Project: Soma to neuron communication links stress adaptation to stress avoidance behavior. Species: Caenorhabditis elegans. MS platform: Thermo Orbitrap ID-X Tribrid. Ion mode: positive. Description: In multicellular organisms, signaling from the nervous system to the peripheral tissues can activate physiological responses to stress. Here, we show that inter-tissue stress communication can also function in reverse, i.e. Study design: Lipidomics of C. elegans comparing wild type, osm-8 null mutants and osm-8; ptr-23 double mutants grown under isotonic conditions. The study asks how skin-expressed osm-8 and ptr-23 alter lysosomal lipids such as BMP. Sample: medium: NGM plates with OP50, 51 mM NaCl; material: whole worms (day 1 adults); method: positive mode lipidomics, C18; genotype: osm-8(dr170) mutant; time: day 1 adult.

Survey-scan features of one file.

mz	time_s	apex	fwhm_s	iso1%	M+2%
1172.249	290	2.1e5	14	-	-
390.212	290	2.0e5	450	-	-
803.542	290	1.9e5	14	53	-
1137.182	290	1.9e5	8	105	-
363.221	290	1.9e5	434	-	-
758.791	290	1.5e5	6	76	-
292.176	290	1.4e5	106	-	-
806.554	290	1.1e5	9	-	-
426.233	290	1.0e5	192	-	-
448.327	290	1.0e5	370	-	-
845.574	290	9.5e4	30	-	-
409.219	290	9.2e4	17	-	-
708.953	291	4.2e5	5	86	-
341.157	291	3.8e5	11	-	-
397.183	291	3.3e5	9	-	-
329.157	291	3.3e5	23	-	-
357.152	291	2.8e5	9	-	-
374.217	291	2.7e5	496	-	-
798.528	291	2.6e5	52	-	-
441.209	291	2.5e5	11	-	-
345.152	291	2.4e5	11	-	-
323.146	291	2.4e5	33	-	-
383.168	291	2.4e5	21	-	-
452.249	291	2.4e5	321	-	-
378.249	291	2.3e5	341	-	-
822.526	291	2.2e5	15	-	-
283.115	291	2.2e5	17	-	-
381.188	291	2.1e5	14	-	-
459.220	291	2.0e5	15	-	-
415.194	291	2.0e5	11	-	-
369.188	291	1.9e5	26	-	-
327.141	291	1.9e5	21	-	-
387.199	291	1.9e5	14	-	-
297.130	291	1.9e5	15	-	-
355.173	291	1.8e5	9	-	-
813.547	291	1.8e5	32	-	-
453.209	291	1.7e5	12	-	-
421.255	291	1.7e5	17	-	-
343.173	291	1.7e5	14	-	-
401.178	291	1.6e5	12	-	-
